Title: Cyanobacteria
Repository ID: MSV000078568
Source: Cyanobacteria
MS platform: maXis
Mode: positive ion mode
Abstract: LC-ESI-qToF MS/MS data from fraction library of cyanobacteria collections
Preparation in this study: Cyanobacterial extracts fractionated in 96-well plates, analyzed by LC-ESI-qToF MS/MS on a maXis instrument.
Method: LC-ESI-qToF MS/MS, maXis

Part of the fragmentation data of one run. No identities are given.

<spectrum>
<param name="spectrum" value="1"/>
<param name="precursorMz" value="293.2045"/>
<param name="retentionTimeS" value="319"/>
<x>102.092 149.092 160.135 161.142 163.161 182.127 208.109 216.952 223.019 226.907 233.110 236.977 253.734 273.218</x>
<y>565 652 999 630 641 489 608 565 500 608 510 587 543 912</y>
</spectrum>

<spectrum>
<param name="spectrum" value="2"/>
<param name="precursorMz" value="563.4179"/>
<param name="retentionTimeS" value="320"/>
<x>158.965 186.089 219.149 253.211 266.137 270.134 280.002 293.208 294.211 295.219 349.134 365.165 447.915 511.281</x>
<y>89 128 97 95 99 101 87 999 308 89 97 87 108 91</y>
</spectrum>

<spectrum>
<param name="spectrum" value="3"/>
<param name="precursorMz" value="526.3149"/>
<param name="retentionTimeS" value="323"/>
<x>123.042 154.086 184.116 236.091 237.094 292.225 327.175 392.279 412.212 428.281 474.302 497.300 506.334 526.321</x>
<y>399 745 364 918 554 421 375 554 312 473 358 399 421 999</y>
</spectrum>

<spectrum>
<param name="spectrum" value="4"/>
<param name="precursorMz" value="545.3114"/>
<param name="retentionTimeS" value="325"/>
<x>149.022 205.135 234.074 257.089 279.196 334.238 388.280 409.240 432.275 433.284 495.272 527.310 543.304 545.319</x>
<y>20 20 85 26 85 122 42 23 92 23 23 22 47 999</y>
</spectrum>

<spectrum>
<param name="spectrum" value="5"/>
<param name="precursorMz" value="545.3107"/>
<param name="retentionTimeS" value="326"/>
<x>136.038 169.120 234.072 247.076 258.150 271.076 293.189 334.237 335.245 432.270 433.292 527.311 528.305 543.296</x>
<y>228 197 221 252 205 213 201 228 302 999 221 449 205 585</y>
</spectrum>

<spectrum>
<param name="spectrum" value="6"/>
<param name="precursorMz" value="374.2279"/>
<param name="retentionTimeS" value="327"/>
<x>121.063 127.110 149.085 163.097 164.108 165.109 166.113 190.086 264.238 335.257 341.088 346.239 347.241 348.254</x>
<y>47 27 119 48 999 165 37 90 27 28 27 833 109 45</y>
</spectrum>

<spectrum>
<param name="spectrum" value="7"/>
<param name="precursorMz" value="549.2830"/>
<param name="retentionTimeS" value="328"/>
<x>165.118 176.066 201.123 209.884 216.065 258.139 278.093 316.143 346.229 367.160 368.163 391.025 503.274 549.290</x>
<y>54 210 71 49 49 72 48 48 47 183 64 48 64 999</y>
</spectrum>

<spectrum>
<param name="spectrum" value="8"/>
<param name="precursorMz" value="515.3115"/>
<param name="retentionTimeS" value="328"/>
<x>134.066 150.080 165.111 298.106 347.247 366.679 374.228 402.202 426.752 437.779 449.259 452.152 454.040 472.707</x>
<y>881 618 657 657 631 631 999 749 684 657 736 710 631 802</y>
</spectrum>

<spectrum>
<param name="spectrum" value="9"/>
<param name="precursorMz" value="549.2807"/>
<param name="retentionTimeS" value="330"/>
<x>164.106 176.066 177.070 201.123 245.092 246.095 258.144 267.105 276.151 305.196 367.163 368.174 396.214 503.301</x>
<y>258 999 201 219 216 291 219 267 186 195 522 195 207 273</y>
</spectrum>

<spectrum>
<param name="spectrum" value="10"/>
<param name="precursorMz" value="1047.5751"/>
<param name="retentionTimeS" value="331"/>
<x>361.144 430.204 527.308 528.317 543.276 544.279 545.292 549.290 550.293 561.285 562.281 683.327 752.373 865.455</x>
<y>44 72 52 48 237 110 45 999 113 176 47 64 39 39</y>
</spectrum>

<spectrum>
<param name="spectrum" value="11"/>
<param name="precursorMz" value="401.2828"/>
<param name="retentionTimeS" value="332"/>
<x>97.032 109.104 127.037 138.132 141.162 145.049 165.165 221.229 239.238 240.240 272.149 365.268 383.280 384.285</x>
<y>156 51 88 60 49 123 61 88 999 224 49 56 209 69</y>
</spectrum>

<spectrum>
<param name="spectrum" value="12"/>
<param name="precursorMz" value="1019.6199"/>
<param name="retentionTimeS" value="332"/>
<x>164.107 186.088 223.131 346.238 374.232 375.241 396.215 414.225 415.229 505.332 515.319 527.310 528.314 529.315</x>
<y>53 62 115 105 140 44 95 677 194 83 65 999 316 58</y>
</spectrum>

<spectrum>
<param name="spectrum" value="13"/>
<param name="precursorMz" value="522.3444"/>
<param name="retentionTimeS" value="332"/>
<x>164.108 165.111 186.088 223.131 346.238 361.145 374.234 375.235 376.240 379.154 380.156 386.208 396.214 414.226</x>
<y>984 126 325 389 185 350 999 356 200 232 111 103 241 868</y>
</spectrum>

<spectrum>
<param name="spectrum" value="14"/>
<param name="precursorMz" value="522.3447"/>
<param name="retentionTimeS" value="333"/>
<x>164.107 186.088 190.087 196.105 223.131 346.236 361.146 362.144 374.232 375.237 376.237 379.157 396.214 414.225</x>
<y>708 228 92 84 458 190 223 86 999 208 85 213 157 719</y>
</spectrum>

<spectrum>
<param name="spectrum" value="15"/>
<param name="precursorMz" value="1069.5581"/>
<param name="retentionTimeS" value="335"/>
<x>164.113 290.046 374.233 549.290 565.266 566.264 567.260 705.309 706.312 711.327 888.452 893.465 894.456 1067.573</x>
<y>214 196 221 999 714 166 290 278 260 180 185 180 196 164</y>
</spectrum>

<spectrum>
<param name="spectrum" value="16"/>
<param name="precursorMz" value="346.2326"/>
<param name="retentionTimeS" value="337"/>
<x>127.111 132.082 135.060 145.063 149.085 150.088 163.102 164.108 165.110 190.084 211.188 220.143 273.216 346.238</x>
<y>70 38 43 36 86 36 41 999 157 125 64 38 39 372</y>
</spectrum>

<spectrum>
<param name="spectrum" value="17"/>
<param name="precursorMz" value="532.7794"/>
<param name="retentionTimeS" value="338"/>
<x>164.107 186.086 223.132 224.135 253.034 346.236 374.232 375.237 398.216 414.227 415.224 416.230 529.315 530.315</x>
<y>465 142 113 95 90 153 539 167 108 107 103 270 999 345</y>
</spectrum>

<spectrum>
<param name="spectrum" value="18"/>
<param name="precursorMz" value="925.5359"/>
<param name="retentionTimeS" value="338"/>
<x>164.107 223.129 374.229 375.234 406.298 414.226 415.233 421.230 527.308 528.311 549.284 922.008 923.018 924.010</x>
<y>129 162 260 90 165 416 228 144 999 414 81 999 201 172</y>
</spectrum>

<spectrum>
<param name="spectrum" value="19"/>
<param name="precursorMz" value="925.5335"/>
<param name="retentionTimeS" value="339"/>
<x>186.093 223.133 346.235 374.227 375.237 396.208 414.227 415.231 421.232 527.308 528.310 789.983 922.010 923.003</x>
<y>156 250 109 389 168 250 517 115 326 999 308 130 760 160</y>
</spectrum>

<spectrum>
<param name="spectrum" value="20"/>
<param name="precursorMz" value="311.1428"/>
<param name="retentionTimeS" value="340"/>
<x>121.065 154.057 164.104 195.106 197.094 210.117 213.116 228.133 247.068 250.071 272.142 281.145 290.152 291.153</x>
<y>263 60 124 51 51 71 76 57 66 64 297 436 999 165</y>
</spectrum>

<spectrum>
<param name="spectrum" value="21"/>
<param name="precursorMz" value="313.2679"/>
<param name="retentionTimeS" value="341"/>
<x>121.066 154.058 164.109 184.027 210.116 213.115 214.113 231.123 272.140 281.146 282.153 283.141 290.151 291.153</x>
<y>190 48 88 45 46 51 88 53 124 513 65 78 999 112</y>
</spectrum>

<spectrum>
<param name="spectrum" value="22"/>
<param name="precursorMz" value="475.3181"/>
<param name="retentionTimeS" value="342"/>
<x>125.132 127.045 129.057 145.049 183.063 201.082 239.238 257.243 313.272 314.275 350.068 377.192 397.298 457.316</x>
<y>64 70 65 133 106 68 240 65 999 196 66 66 70 193</y>
</spectrum>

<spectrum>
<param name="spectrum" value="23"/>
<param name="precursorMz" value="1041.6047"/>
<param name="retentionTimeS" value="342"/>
<x>365.142 399.156 515.316 516.325 540.351 541.352 546.259 547.262 549.201 549.289 550.293 551.298 798.419 1041.600</x>
<y>85 85 85 131 101 115 98 101 101 999 756 172 90 136</y>
</spectrum>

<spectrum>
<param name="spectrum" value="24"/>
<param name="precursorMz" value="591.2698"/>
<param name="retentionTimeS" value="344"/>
<x>135.042 153.056 158.999 166.087 205.101 220.099 225.190 248.087 279.145 370.242 371.243 385.209 547.250 555.302</x>
<y>413 719 509 802 407 999 375 566 395 395 363 382 974 719</y>
</spectrum>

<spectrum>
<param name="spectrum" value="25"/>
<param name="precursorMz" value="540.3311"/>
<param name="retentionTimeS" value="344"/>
<x>242.119 333.216 360.141 423.196 438.237 451.204 452.228 481.219 494.077 509.245 510.234 512.264 518.301 540.338</x>
<y>152 154 170 165 154 160 160 180 152 167 162 191 238 999</y>
</spectrum>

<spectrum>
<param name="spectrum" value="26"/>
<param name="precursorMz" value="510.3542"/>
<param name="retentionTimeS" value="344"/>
<x>131.001 147.032 156.036 158.992 203.019 239.240 257.247 266.148 295.190 313.274 314.277 315.281 331.285 332.289</x>
<y>131 189 190 137 130 337 174 107 175 985 240 137 999 309</y>
</spectrum>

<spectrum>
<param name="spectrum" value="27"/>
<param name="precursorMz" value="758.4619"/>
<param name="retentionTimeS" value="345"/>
<x>231.136 266.147 313.277 431.790 452.295 510.699 512.307 512.809 512.910 513.313 513.813 515.321 559.267 758.462</x>
<y>102 193 119 174 132 108 999 691 119 655 142 185 108 119</y>
</spectrum>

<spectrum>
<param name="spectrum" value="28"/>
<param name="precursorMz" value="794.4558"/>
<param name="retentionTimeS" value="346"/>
<x>307.222 337.109 424.252 469.287 515.315 541.281 545.817 625.356 629.462 722.403 722.470 723.409 752.229 794.464</x>
<y>50 53 60 52 106 49 56 56 51 145 56 87 55 999</y>
</spectrum>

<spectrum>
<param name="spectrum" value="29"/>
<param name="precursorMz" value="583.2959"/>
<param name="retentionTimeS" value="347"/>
<x>95.087 144.080 157.096 160.050 294.285 332.124 385.292 387.293 440.225 454.227 477.742 515.317 516.320 537.294</x>
<y>91 77 79 82 95 90 79 74 104 75 102 999 439 132</y>
</spectrum>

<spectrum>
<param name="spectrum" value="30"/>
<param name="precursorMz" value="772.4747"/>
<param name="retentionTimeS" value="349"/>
<x>170.119 180.103 197.128 198.112 293.187 349.205 352.214 403.253 449.264 480.308 545.342 562.350 631.404 772.486</x>
<y>129 152 74 190 81 68 83 72 106 108 81 70 81 999</y>
</spectrum>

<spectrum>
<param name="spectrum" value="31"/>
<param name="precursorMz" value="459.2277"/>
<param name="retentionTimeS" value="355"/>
<x>145.135 272.983 278.955 311.197 320.880 339.191 340.223 347.215 399.213 400.217 408.193 423.196 440.238 456.248</x>
<y>60 62 65 74 60 350 59 65 999 235 61 69 65 70</y>
</spectrum>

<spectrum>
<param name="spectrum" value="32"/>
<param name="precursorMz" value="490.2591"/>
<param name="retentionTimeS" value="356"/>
<x>97.100 109.102 221.227 239.239 257.248 313.276 314.274 331.230 331.282 331.860 332.290 401.293 442.184 473.305</x>
<y>79 166 97 415 198 965 119 84 999 87 180 82 85 85</y>
</spectrum>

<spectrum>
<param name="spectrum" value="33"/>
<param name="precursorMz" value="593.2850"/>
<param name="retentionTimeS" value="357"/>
<x>135.044 138.093 153.052 166.086 220.098 248.093 249.093 292.224 372.258 422.292 480.247 557.318 558.323 591.278</x>
<y>475 328 153 871 174 999 200 286 243 155 239 514 162 173</y>
</spectrum>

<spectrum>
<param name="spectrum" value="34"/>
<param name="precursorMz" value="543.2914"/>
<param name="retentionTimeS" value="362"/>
<x>135.049 182.090 203.078 270.971 311.141 323.169 414.226 425.735 430.255 431.265 440.256 507.502 540.344 541.336</x>
<y>244 287 244 253 253 257 257 240 741 274 334 253 999 827</y>
</spectrum>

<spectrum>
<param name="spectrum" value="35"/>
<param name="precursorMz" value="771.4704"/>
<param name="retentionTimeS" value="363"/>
<x>128.953 159.993 243.943 269.167 349.205 361.211 400.978 457.311 465.344 570.379 594.441 609.455 702.073 769.500</x>
<y>767 680 782 854 797 637 652 695 637 637 666 912 738 999</y>
</spectrum>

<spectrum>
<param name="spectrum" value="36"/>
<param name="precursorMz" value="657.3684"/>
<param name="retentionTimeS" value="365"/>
<x>167.070 201.064 201.093 219.171 285.239 287.240 358.242 429.172 469.274 576.315 584.853 587.246 647.319 648.362</x>
<y>411 470 420 420 453 604 495 990 999 579 579 453 428 554</y>
</spectrum>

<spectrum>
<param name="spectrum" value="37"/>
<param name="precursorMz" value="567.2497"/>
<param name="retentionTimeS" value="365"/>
<x>138.094 166.087 249.097 390.263 391.272 436.154 493.225 518.288 521.218 522.221 534.265 563.274 564.269 565.273</x>
<y>122 114 106 79 131 93 129 87 100 98 79 139 999 419</y>
</spectrum>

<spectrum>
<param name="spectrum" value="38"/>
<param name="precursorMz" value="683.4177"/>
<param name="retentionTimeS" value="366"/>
<x>145.047 182.049 227.126 245.138 257.111 327.191 408.270 439.347 458.287 507.372 527.244 536.116 568.068 679.491</x>
<y>564 692 589 577 551 589 782 602 666 551 909 538 577 999</y>
</spectrum>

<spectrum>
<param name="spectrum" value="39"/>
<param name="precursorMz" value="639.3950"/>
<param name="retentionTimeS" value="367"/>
<x>171.097 172.109 245.136 245.161 286.244 287.247 312.301 314.276 455.335 456.343 492.666 533.380 563.274 594.208</x>
<y>535 495 767 515 999 908 565 505 697 757 565 606 797 525</y>
</spectrum>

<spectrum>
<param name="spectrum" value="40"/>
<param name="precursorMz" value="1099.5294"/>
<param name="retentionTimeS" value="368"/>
<x>248.090 503.306 525.292 561.269 561.357 562.272 563.267 564.271 565.268</x>
<y>34 23 27 999 39 254 286 87 26</y>
</spectrum>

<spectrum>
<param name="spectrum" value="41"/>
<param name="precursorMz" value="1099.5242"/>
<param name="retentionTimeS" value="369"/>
<x>163.083 188.068 248.091 351.209 372.249 379.247 525.288 549.292 561.268 562.269 563.265 564.274 768.757 793.415</x>
<y>43 36 82 37 39 41 68 39 999 300 419 110 45 37</y>
</spectrum>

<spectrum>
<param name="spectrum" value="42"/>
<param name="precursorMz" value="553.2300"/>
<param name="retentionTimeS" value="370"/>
<x>128.070 415.344 421.668 426.241 431.199 438.222 439.226 451.169 465.205 538.426 539.293 551.226 551.264 551.355</x>
<y>91 88 93 135 96 135 96 86 94 86 99 249 145 999</y>
</spectrum>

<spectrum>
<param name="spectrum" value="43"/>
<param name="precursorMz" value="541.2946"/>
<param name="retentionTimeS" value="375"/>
<x>166.086 171.021 173.017 202.063 203.065 204.060 408.230 440.256 441.257 442.256 443.258 509.276 510.280 511.278</x>
<y>131 315 92 999 166 244 225 822 310 318 97 317 91 119</y>
</spectrum>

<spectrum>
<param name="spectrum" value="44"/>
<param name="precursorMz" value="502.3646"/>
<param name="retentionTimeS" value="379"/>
<x>109.066 145.105 164.107 247.203 253.136 291.233 335.259 346.230 359.210 360.206 374.238 485.345 486.349 487.357</x>
<y>144 165 160 271 198 261 146 200 693 226 332 999 629 148</y>
</spectrum>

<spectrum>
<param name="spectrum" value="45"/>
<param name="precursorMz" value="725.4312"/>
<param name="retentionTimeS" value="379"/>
<x>125.097 171.102 227.129 228.135 245.138 289.151 311.225 313.273 314.273 483.370 484.362 612.361 613.370 691.407</x>
<y>230 500 587 317 328 241 230 481 274 292 262 999 799 277</y>
</spectrum>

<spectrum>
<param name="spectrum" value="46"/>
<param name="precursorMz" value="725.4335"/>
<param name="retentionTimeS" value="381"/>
<x>245.139 288.155 289.148 480.708 483.370 492.288 505.261 516.303 598.331 612.361 612.529 613.368 614.361 723.524</x>
<y>141 123 109 73 111 72 76 77 83 999 72 531 112 73</y>
</spectrum>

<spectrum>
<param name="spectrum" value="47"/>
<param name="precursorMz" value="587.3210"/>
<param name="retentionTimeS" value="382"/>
<x>142.093 154.086 155.090 236.089 286.252 341.306 342.303 360.250 461.728 527.307 528.308 560.914 580.312 587.329</x>
<y>46 121 66 74 53 65 61 49 46 215 195 60 48 999</y>
</spectrum>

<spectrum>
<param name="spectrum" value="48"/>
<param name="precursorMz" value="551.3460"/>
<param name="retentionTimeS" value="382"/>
<x>191.039 191.146 220.937 284.967 307.138 313.164 425.195 461.202 462.192 520.219 521.212 522.232 549.244 551.353</x>
<y>62 62 124 59 62 66 84 62 101 108 105 123 357 999</y>
</spectrum>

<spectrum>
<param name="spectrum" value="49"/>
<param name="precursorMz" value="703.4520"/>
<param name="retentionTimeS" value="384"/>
<x>100.113 101.119 180.102 220.168 226.107 226.951 228.161 238.186 293.189 430.920 439.309 456.304 576.379 703.458</x>
<y>120 81 84 76 95 81 190 139 123 100 79 79 120 999</y>
</spectrum>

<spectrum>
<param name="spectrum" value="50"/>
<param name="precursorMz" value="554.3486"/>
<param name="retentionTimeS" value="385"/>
<x>114.056 170.038 202.043 291.251 311.269 334.178 344.195 413.082 453.243 508.240 551.354 552.274 552.358 554.354</x>
<y>63 54 55 86 61 60 77 62 55 59 238 144 249 999</y>
</spectrum>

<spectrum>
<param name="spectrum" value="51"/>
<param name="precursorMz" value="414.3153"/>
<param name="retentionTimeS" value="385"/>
<x>121.065 133.089 164.116 180.102 181.056 247.056 247.202 251.201 271.154 272.158 353.204 397.294 398.301 405.252</x>
<y>220 93 88 92 93 88 132 93 999 225 110 511 175 115</y>
</spectrum>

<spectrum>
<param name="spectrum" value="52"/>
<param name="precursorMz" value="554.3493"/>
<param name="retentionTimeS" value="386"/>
<x>114.058 152.075 156.021 180.088 223.130 269.211 344.196 388.244 488.977 551.258 551.350 552.261 552.357 554.356</x>
<y>56 54 51 60 53 51 109 75 53 72 436 75 292 999</y>
</spectrum>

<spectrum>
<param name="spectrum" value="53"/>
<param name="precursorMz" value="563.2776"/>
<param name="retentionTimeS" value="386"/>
<x>123.043 135.044 154.091 166.087 236.093 249.130 291.190 372.251 392.291 505.322 528.327 560.257 561.254 563.284</x>
<y>276 143 234 150 487 188 161 154 124 273 179 161 223 999</y>
</spectrum>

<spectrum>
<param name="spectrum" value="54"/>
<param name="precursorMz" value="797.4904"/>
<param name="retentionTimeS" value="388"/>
<x>164.135 225.111 271.127 285.243 313.272 328.698 351.218 469.278 470.300 569.280 633.463 783.389 795.485 797.501</x>
<y>57 53 58 111 84 54 67 155 61 52 52 75 186 999</y>
</spectrum>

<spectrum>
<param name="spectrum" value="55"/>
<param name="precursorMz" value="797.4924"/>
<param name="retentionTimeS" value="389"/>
<x>285.241 313.268 351.213 447.319 465.895 469.278 470.275 480.364 557.381 569.287 570.293 783.394 795.484 797.500</x>
<y>41 42 51 21 21 183 43 29 22 36 22 24 51 999</y>
</spectrum>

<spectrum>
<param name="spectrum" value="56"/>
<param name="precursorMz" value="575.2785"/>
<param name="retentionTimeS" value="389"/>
<x>138.088 157.101 166.085 167.095 177.116 248.089 349.241 372.246 404.280 426.207 426.267 573.356 573.434 575.284</x>
<y>124 89 279 97 97 138 174 135 211 120 103 228 94 999</y>
</spectrum>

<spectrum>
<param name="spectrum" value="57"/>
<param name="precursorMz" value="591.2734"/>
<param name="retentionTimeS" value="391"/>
<x>135.044 166.088 220.096 248.091 270.071 349.232 388.245 420.275 555.304 577.452 588.369 589.261 589.305 591.279</x>
<y>42 71 33 80 19 18 28 34 49 21 23 35 22 999</y>
</spectrum>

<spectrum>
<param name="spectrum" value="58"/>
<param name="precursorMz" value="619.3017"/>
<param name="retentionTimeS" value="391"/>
<x>166.086 188.073 209.050 248.086 255.186 284.936 301.109 313.272 371.155 449.308 583.325 584.325 616.380 619.311</x>
<y>237 86 83 222 83 83 161 83 84 98 221 141 86 999</y>
</spectrum>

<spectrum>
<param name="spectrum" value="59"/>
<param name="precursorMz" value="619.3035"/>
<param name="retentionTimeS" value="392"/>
<x>138.093 166.087 220.102 248.090 249.094 381.138 397.167 448.305 470.285 474.239 506.258 583.336 584.335 619.310</x>
<y>68 94 66 85 78 67 70 150 66 103 70 156 94 999</y>
</spectrum>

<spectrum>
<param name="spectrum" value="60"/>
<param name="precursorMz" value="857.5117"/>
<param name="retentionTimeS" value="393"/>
<x>95.090 307.221 367.183 503.263 569.339 665.421 719.092 725.452 811.490 812.484 813.466 815.452 854.514 857.519</x>
<y>98 96 110 96 108 105 103 110 370 120 160 108 105 999</y>
</spectrum>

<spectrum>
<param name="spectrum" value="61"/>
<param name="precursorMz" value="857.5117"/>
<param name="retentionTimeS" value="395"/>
<x>135.087 203.091 207.182 325.176 515.335 698.407 725.446 741.434 811.477 812.483 813.480 855.495 855.571 857.522</x>
<y>110 97 90 106 88 118 91 113 351 137 230 170 99 999</y>
</spectrum>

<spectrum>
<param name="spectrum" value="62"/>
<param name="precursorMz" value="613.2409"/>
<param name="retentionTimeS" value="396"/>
<x>91.058 164.117 263.926 347.242 374.236 419.219 434.236 461.223 533.251 534.261 535.264 536.258 610.419 613.249</x>
<y>34 41 33 42 38 61 55 36 59 197 57 42 34 999</y>
</spectrum>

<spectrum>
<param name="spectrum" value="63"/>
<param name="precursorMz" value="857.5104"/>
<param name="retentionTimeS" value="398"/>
<x>313.275 360.116 437.160 569.335 627.265 632.338 697.409 698.429 811.480 812.478 855.126 855.473 855.576 857.517</x>
<y>88 133 73 145 76 104 77 88 407 87 93 999 110 987</y>
</spectrum>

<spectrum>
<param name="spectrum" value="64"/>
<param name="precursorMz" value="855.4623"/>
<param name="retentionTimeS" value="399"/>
<x>279.169 313.273 314.278 485.234 498.303 627.266 631.328 697.414 708.454 725.452 852.499 853.497 853.550 855.469</x>
<y>65 77 66 126 65 66 169 80 103 72 83 69 78 999</y>
</spectrum>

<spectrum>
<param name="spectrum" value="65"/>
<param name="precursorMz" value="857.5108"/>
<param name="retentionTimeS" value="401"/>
<x>185.049 325.067 469.285 481.332 584.350 627.263 633.342 698.407 725.433 743.024 811.497 812.473 855.470 857.520</x>
<y>134 140 233 138 134 156 154 154 134 131 138 147 999 786</y>
</spectrum>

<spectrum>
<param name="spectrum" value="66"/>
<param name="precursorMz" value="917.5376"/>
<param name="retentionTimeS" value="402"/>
<x>173.137 195.098 226.961 285.240 319.165 407.273 524.450 575.425 593.439 593.484 625.455 675.438 677.966 913.488</x>
<y>475 637 475 637 451 427 451 999 475 556 427 588 491 427</y>
</spectrum>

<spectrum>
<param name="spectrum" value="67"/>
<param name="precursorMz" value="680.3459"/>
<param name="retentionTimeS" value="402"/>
<x>141.092 223.127 288.238 297.197 313.272 327.939 387.269 396.210 414.224 479.687 633.726 661.432 677.803 680.350</x>
<y>66 80 63 67 123 66 64 85 155 67 75 97 67 999</y>
</spectrum>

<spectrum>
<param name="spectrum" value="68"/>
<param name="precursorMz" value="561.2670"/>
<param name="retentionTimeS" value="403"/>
<x>124.083 135.045 137.141 152.079 153.055 166.077 288.924 293.211 374.235 470.218 482.196 528.215 559.249 561.267</x>
<y>69 139 69 91 141 67 93 66 111 86 84 67 91 999</y>
</spectrum>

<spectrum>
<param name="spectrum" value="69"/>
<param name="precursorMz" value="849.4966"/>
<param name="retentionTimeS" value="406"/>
<x>171.123 257.193 275.203 286.249 293.219 313.273 349.238 367.251 505.395 587.471 605.475 765.445 847.453 847.515</x>
<y>185 247 683 181 187 999 437 491 167 441 686 190 213 261</y>
</spectrum>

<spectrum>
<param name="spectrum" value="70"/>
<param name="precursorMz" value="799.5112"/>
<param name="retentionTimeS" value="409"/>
<x>175.098 267.151 269.171 311.266 313.273 343.212 469.276 470.273 479.375 571.299 619.498 796.481 797.513 799.517</x>
<y>93 111 124 119 165 131 249 100 232 119 93 111 137 999</y>
</spectrum>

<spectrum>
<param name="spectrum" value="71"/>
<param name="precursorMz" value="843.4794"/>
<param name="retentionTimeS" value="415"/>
<x>116.040 195.059 216.929 257.188 285.245 338.181 338.207 490.858 535.286 557.503 585.285 791.282 841.524 843.486</x>
<y>89 102 87 100 99 105 89 87 151 97 110 91 405 999</y>
</spectrum>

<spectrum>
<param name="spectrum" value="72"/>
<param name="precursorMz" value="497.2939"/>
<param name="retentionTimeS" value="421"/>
<x>164.105 165.110 186.094 223.129 346.236 387.266 409.245 410.254 414.227 415.234 441.218 494.268 495.571 497.296</x>
<y>481 160 160 175 559 352 270 133 999 141 139 292 141 839</y>
</spectrum>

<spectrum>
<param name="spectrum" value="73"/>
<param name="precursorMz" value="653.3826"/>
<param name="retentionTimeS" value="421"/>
<x>158.104 168.114 259.093 263.124 286.263 314.281 363.179 378.220 425.183 446.719 469.273 650.935 651.450 653.383</x>
<y>112 100 108 102 114 102 122 102 124 106 371 100 106 999</y>
</spectrum>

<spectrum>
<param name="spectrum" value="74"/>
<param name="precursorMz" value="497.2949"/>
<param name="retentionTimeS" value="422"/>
<x>164.107 186.088 223.129 346.236 347.243 387.265 388.264 409.244 410.249 414.225 415.227 416.236 441.225 497.297</x>
<y>586 129 143 470 82 289 88 279 97 999 210 93 93 964</y>
</spectrum>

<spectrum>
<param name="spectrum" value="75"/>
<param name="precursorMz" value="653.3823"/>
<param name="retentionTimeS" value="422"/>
<x>143.909 235.074 277.170 285.254 397.230 425.174 469.273 470.278 544.279 550.264 616.412 649.413 651.237 653.385</x>
<y>76 76 76 78 98 220 270 116 76 141 94 104 78 999</y>
</spectrum>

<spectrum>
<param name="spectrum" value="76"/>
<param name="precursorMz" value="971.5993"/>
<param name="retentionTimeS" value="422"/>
<x>164.103 186.087 223.130 294.938 346.238 347.238 409.247 414.222 415.220 497.298 498.300 499.301 840.413 969.581</x>
<y>108 80 114 80 215 183 125 512 99 999 300 78 79 119</y>
</spectrum>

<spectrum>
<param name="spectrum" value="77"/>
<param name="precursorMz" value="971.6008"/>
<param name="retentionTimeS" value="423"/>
<x>164.107 223.131 346.239 347.242 374.235 387.263 409.243 414.224 415.226 497.299 498.300 499.301 501.238 969.574</x>
<y>119 63 201 103 36 49 67 198 122 999 405 59 38 69</y>
</spectrum>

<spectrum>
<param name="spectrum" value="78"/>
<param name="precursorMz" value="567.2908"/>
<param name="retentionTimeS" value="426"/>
<x>294.946 328.199 461.823 467.281 480.239 481.267 497.301 532.734 534.267 535.269 538.262 539.298 565.295 567.296</x>
<y>54 51 48 70 55 69 59 51 60 51 51 63 66 999</y>
</spectrum>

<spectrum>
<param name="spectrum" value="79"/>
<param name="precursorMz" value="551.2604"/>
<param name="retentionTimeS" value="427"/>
<x>174.031 257.223 264.161 433.751 435.153 440.260 473.235 503.292 523.271 531.775 534.272 543.881 549.317 551.263</x>
<y>116 112 108 135 101 156 116 108 135 110 150 103 106 999</y>
</spectrum>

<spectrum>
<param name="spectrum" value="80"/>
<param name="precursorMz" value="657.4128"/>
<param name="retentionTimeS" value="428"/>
<x>166.070 198.958 201.082 211.060 313.269 393.224 401.181 401.226 474.838 493.394 497.310 527.782 564.299 657.418</x>
<y>95 82 90 102 126 82 131 118 105 88 213 100 93 999</y>
</spectrum>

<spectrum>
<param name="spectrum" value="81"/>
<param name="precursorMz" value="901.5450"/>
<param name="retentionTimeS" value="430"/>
<x>173.044 285.244 479.371 480.378 559.430 623.413 641.419 642.441 721.477 722.488 885.467 897.939 899.517 901.540</x>
<y>126 561 999 231 146 170 122 119 112 109 107 117 119 102</y>
</spectrum>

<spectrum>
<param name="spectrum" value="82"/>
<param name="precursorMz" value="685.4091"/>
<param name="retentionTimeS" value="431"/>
<x>132.109 246.139 279.159 429.176 444.724 497.309 505.324 507.370 508.377 527.374 539.787 663.804 683.439 685.412</x>
<y>66 73 100 84 71 152 70 293 85 68 65 76 159 999</y>
</spectrum>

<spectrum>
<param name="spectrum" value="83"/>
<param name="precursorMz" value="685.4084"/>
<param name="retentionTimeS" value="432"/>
<x>239.242 245.135 279.134 297.169 385.179 429.173 497.309 498.310 499.303 507.366 508.376 595.264 683.436 685.414</x>
<y>27 23 18 18 24 99 163 54 22 88 25 20 19 999</y>
</spectrum>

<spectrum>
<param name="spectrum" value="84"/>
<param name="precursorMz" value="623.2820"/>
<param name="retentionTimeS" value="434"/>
<x>301.144 359.202 359.700 373.227 486.861 499.230 506.278 517.256 561.252 562.253 563.263 573.255 621.340 623.285</x>
<y>73 73 79 76 77 86 76 83 538 403 228 82 93 999</y>
</spectrum>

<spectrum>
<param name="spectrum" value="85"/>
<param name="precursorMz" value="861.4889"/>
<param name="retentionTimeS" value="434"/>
<x>103.020 153.098 313.271 315.109 381.229 457.200 485.201 591.291 607.221 607.323 619.456 815.472 859.478 861.501</x>
<y>115 117 386 168 170 184 139 131 150 127 202 152 154 999</y>
</spectrum>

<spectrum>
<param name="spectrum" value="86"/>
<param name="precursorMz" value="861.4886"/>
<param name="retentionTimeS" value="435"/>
<x>185.042 289.178 301.090 313.268 385.177 429.151 505.244 513.269 551.287 619.452 620.464 706.362 859.521 861.491</x>
<y>125 94 91 87 66 74 129 75 106 187 99 75 102 999</y>
</spectrum>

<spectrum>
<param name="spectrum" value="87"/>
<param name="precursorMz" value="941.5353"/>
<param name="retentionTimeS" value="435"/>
<x>226.951 286.251 313.266 373.222 389.206 472.278 478.734 489.911 514.840 631.325 713.339 779.490 872.529 941.540</x>
<y>90 103 75 56 53 55 66 64 53 144 122 65 66 999</y>
</spectrum>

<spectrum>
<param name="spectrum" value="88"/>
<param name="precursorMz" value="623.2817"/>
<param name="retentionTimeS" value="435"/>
<x>117.067 183.117 185.128 313.277 314.277 415.208 487.261 517.253 533.239 561.247 562.255 563.264 564.256 623.284</x>
<y>80 83 80 135 93 81 126 254 116 999 369 175 118 953</y>
</spectrum>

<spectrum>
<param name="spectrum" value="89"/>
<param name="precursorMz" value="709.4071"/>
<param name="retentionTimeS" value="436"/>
<x>121.061 137.094 159.071 223.128 313.274 385.232 451.187 469.280 523.252 527.365 543.384 551.058 575.758 709.409</x>
<y>93 74 68 86 83 62 61 144 62 83 75 60 60 999</y>
</spectrum>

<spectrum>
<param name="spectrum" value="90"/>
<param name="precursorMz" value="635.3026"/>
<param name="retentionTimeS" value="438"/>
<x>121.065 135.044 166.087 229.143 241.140 248.092 301.122 321.215 353.019 372.247 404.266 539.310 552.867 635.307</x>
<y>101 208 107 97 116 243 106 134 99 121 97 216 107 999</y>
</spectrum>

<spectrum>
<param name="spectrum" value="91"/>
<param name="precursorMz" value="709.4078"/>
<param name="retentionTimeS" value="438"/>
<x>133.094 159.121 201.195 341.107 341.287 362.126 417.791 447.315 469.277 481.201 527.372 688.425 694.462 709.413</x>
<y>91 89 91 100 105 89 105 165 188 96 105 89 89 999</y>
</spectrum>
